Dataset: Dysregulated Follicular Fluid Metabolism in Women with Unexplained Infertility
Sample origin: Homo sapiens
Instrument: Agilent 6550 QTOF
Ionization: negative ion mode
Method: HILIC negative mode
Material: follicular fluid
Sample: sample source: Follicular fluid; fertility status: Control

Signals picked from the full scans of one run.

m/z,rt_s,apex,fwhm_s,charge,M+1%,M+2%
312.892,584,3.7e3,27,-,-,-
276.042,584,3.5e3,95,1,26,-
365.237,584,3.0e3,44,1,23,-
155.942,584,2.5e3,30,-,-,-
177.019,584,2.3e3,90,-,-,-
395.266,584,2.2e3,46,-,-,-
167.016,584,1.9e3,58,-,-,-
155.861,584,1.8e3,64,-,-,-
232.919,587,9.5e4,30,-,-,-
234.914,587,4.6e4,30,-,-,-
166.828,587,9.5e3,273,-,-,-
156.938,587,5.1e3,30,-,-,-
364.881,587,4.1e3,30,-,-,-
209.928,587,4.0e3,30,-,-,-
293.883,587,3.6e3,31,-,-,-
287.904,587,3.5e3,30,-,-,-
268.894,587,3.4e3,30,-,-,-
270.891,587,2.2e3,30,-,-,-
434.962,587,1.9e3,30,-,-,-
215.024,587,1.9e3,60,-,-,-
352.850,587,1.7e3,26,-,-,-
161.837,588,1.7e4,56,-,-,-
174.947,588,1.6e4,30,-,-,-
159.840,588,1.2e4,45,-,-,-
325.010,588,8.7e3,44,-,-,-
134.890,588,4.6e3,60,-,-,-
310.894,588,4.4e3,30,-,-,-
290.898,588,4.0e3,30,-,-,-
296.072,588,3.9e3,72,-,-,-
253.820,588,1.7e3,39,-,-,-
173.952,588,1.7e3,26,-,-,-
235.913,589,6.3e3,30,-,-,-
294.880,589,4.5e3,30,-,-,-
299.812,589,2.1e3,31,-,-,-
211.925,589,2.0e3,30,-,-,-
128.888,589,1.8e3,44,-,-,-
163.834,592,7.6e3,200,-,-,-
297.815,592,3.1e3,31,-,-,-
146.862,592,2.6e3,46,-,-,-
256.815,592,2.2e3,41,-,-,-
275.081,592,1.7e3,48,-,-,-
196.872,592,1.7e3,37,-,-,-
219.839,595,4.4e4,38,-,-,-
257.812,595,3.1e4,38,-,-,-
221.836,595,3.0e4,38,-,-,-
259.809,595,1.1e4,38,-,-,-
259.016,595,3.3e3,47,-,-,-
217.844,595,3.0e3,38,-,-,-
371.896,595,2.9e3,38,-,-,-
144.865,595,2.7e3,44,-,-,-
373.893,595,2.7e3,38,-,-,-
222.837,595,2.3e3,37,-,-,-
165.831,595,2.2e3,176,-,-,-
195.038,599,3.9e3,34,-,-,-
377.077,600,3.5e3,62,1,26,34
288.060,600,2.5e3,87,1,33,43
162.834,601,2.3e5,453,-,-,-
164.831,601,6.8e4,440,-,-,-
345.080,601,1.3e4,207,-,-,-
210.967,601,2.8e3,77,1,13,39
418.114,601,2.2e3,155,1,28,-
395.090,601,2.1e3,28,1,34,-
414.103,601,1.8e3,63,-,-,-
291.094,601,1.7e3,184,-,-,-
317.087,604,4.3e3,54,1,18,-
421.087,604,2.4e3,22,1,38,-
172.837,607,3.9e3,67,1,15,87
799.115,608,4.6e3,240,-,-,-
517.050,608,4.4e3,161,2,60,-
509.551,608,2.1e3,165,-,-,-
486.049,610,5.9e3,187,1,30,-
464.557,610,4.2e3,175,-,-,-
508.044,611,1.9e4,200,2,66,-
134.042,612,1.9e3,195,-,-,-
464.055,618,7.2e3,178,1,26,-
486.551,626,3.8e3,157,-,-,-
509.048,633,6.2e3,170,-,-,-
253.820,642,1.8e3,191,-,-,-
219.839,652,3.6e4,394,-,-,-
255.815,664,2.7e4,395,-,-,-
184.871,667,3.9e3,241,-,-,-
222.836,667,2.1e3,167,-,-,-
128.031,674,1.5e4,21,1,8,-
217.844,674,2.7e3,118,-,-,-
200.799,675,1.8e3,318,-,-,-
195.036,693,1.9e3,24,-,-,-
195.029,711,1.8e3,15,-,-,-
195.040,720,2.0e3,9,-,-,-
167.016,747,2.9e5,30,1,5,1
335.041,747,5.6e3,22,-,-,-
124.011,752,2.5e3,30,-,-,-
195.045,782,1.7e3,26,-,-,-
191.050,802,8.8e3,27,1,10,-
179.050,818,3.1e3,31,1,13,-
353.131,826,1.8e3,10,-,-,-
135.025,843,3.3e3,78,-,-,-
146.040,875,4.5e3,18,-,-,-
128.030,875,2.2e3,30,-,-,-
165.035,885,3.5e3,41,-,-,-
195.044,902,1.1e4,53,-,-,-
177.018,965,1.9e3,74,-,-,-
173.040,991,2.3e3,162,-,-,-
697.449,997,1.8e3,12,1,51,79
172.836,1000,3.4e3,208,-,-,-
725.483,1000,3.3e3,11,1,38,-
711.466,1000,2.1e3,11,1,47,41
395.266,1000,2.0e3,15,-,-,-
495.052,1002,2.2e3,53,2,60,-
409.301,1002,1.7e3,12,-,-,-
174.834,1004,3.8e3,169,1,17,36
581.421,1004,2.7e3,10,-,-,-
527.325,1004,1.8e3,17,-,-,-
508.044,1006,3.1e4,50,2,59,-
464.054,1006,1.1e4,52,2,55,-
486.049,1006,8.9e3,50,2,56,-
517.048,1006,4.1e3,49,2,64,-
255.226,1009,5.0e3,18,-,-,-
499.351,1009,3.6e3,10,-,-,-
535.328,1009,2.3e3,13,-,-,-
281.241,1009,2.0e3,10,-,-,-
283.256,1012,6.8e3,14,1,16,-
436.061,1012,1.9e3,54,2,50,-
487.051,1014,2.2e3,55,2,31,-
599.516,1020,1.2e4,25,1,37,37
153.863,1020,5.5e3,47,-,-,-
821.612,1023,2.9e3,19,1,45,40
831.641,1023,2.4e3,21,-,-,-
509.548,1023,2.2e3,51,2,33,-
818.610,1023,1.9e3,19,1,55,-
857.660,1023,1.8e3,21,1,47,-
832.634,1023,1.7e3,16,1,49,-
155.861,1025,3.8e3,51,-,-,-
846.642,1028,4.0e3,19,1,70,58
627.546,1028,3.3e3,22,1,44,48
682.575,1028,1.8e3,17,1,54,-
309.166,1031,7.1e3,31,1,22,-
849.642,1031,4.2e3,19,1,47,32
708.074,1031,3.7e3,228,-,-,-
859.671,1031,2.3e3,22,1,65,-
353.191,1033,3.5e3,33,1,23,-
684.590,1033,3.1e3,19,-,-,-
418.066,1033,2.5e3,98,-,-,-
339.191,1037,9.0e3,34,1,21,-
666.046,1037,5.3e3,13,1,44,-
421.217,1037,4.3e3,28,1,24,-
126.900,1037,2.1e3,35,-,-,-
359.092,1037,2.1e3,121,-,-,-
265.141,1039,3.7e4,28,1,14,5
293.171,1039,1.5e4,29,1,15,-
473.271,1039,8.7e3,22,1,30,9
325.010,1039,4.7e3,137,-,-,-
297.144,1039,4.0e3,35,1,22,-
337.197,1039,3.8e3,23,1,21,-
291.093,1039,2.1e3,284,-,-,-
487.152,1039,1.9e3,271,1,34,-
325.176,1042,1.2e4,34,1,22,8
311.161,1042,1.2e4,37,1,19,-
136.887,1042,7.5e3,173,-,-,-
381.223,1042,1.9e3,24,-,-,-
331.092,1044,2.6e3,22,-,-,-
253.013,1044,2.4e3,218,-,-,-
327.011,1044,2.2e3,66,-,-,-
135.890,1047,2.8e3,148,-,-,-
891.700,1057,1.8e3,17,1,57,-
169.009,1059,2.1e3,112,-,-,-
946.814,1059,2.0e3,22,1,78,71
115.916,1060,3.8e3,31,-,-,-
132.863,1063,6.6e3,240,-,-,-
234.914,1063,2.5e3,13,-,-,-
208.928,1063,2.2e3,22,-,-,-
232.918,1065,7.5e3,15,-,-,-
194.900,1065,2.7e3,75,-,-,-
286.905,1065,2.0e3,15,-,-,-
154.942,1065,1.9e3,17,-,-,-
172.953,1067,1.9e3,14,-,-,-
134.862,1068,7.1e3,231,-,-,-
250.035,1071,2.1e3,16,-,-,-
800.118,1074,5.0e3,215,-,-,-
169.829,1074,3.8e3,161,-,-,-
136.859,1077,3.0e3,229,-,-,-
134.890,1078,2.3e4,166,-,-,-
171.826,1079,2.1e3,163,-,-,-
827.107,1079,1.8e3,113,-,-,-
799.116,1081,1.0e4,218,-,-,-
167.831,1081,2.6e3,152,-,-,-
331.086,1083,1.9e3,11,-,-,-
116.924,1092,1.0e4,160,-,-,-
327.016,1101,1.7e3,25,-,-,-
331.089,1117,2.6e3,201,-,-,-
254.039,1123,4.0e3,182,-,-,-
282.033,1133,5.0e3,179,-,-,-
616.048,1133,2.0e3,247,-,-,-
827.110,1133,1.8e3,122,-,-,-
343.095,1133,1.8e3,35,-,-,-
326.022,1136,7.9e3,178,-,-,-
238.044,1137,1.9e3,143,-,-,-
327.019,1137,1.8e3,74,-,-,-
190.009,1145,2.2e3,157,-,-,-
123.898,1147,1.9e3,170,-,-,-
402.122,1148,1.8e3,252,-,-,-
